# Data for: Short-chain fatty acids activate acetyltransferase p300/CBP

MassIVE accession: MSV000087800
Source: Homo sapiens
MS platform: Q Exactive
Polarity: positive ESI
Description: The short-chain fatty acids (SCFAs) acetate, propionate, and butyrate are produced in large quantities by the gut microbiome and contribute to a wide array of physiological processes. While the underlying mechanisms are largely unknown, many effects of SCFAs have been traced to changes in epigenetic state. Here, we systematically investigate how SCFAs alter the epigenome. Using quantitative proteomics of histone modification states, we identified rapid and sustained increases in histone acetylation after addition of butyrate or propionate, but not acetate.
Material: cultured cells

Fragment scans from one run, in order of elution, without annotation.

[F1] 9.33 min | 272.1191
HIGH: 272.119. LOW: 270.280.

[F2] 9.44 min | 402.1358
HIGH: 402.136. MID: 400.145. LOW: 146.061,202.217,346.136,374.129,384.151,400.167.

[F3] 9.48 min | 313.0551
HIGH: 313.055. MID: 253.019,273.103. LOW: 59.062,209.118,210.121,219.058,235.008,237.113,254.022,255.015,297.114.

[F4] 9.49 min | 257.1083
HIGH: 257.108. MID: 186.067. LOW: 187.070.

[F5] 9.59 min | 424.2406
HIGH: 130.160. MID: 131.163,278.946,312.985. LOW: 74.097.

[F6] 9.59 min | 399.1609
HIGH: 399.161. LOW: 92.042,270.103,372.152.

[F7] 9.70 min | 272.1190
HIGH: 272.119. LOW: 270.103.

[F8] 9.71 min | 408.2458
HIGH: 130.160. MID: 131.163,279.094. LOW: 74.097,92.043,144.069,280.097.

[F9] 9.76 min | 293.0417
HIGH: 157.050,237.016,252.993. MID: 238.019,239.011. LOW: 111.014,112.022.

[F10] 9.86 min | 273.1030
HIGH: 273.103. LOW: 271.088.

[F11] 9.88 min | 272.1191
HIGH: 272.119. LOW: 255.093.

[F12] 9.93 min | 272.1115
HIGH: 272.110. MID: 112.022,133.065,161.097,245.108. LOW: 105.071,124.022,128.050,134.069,152.017,162.099,162.104,238.124,255.093,270.104.
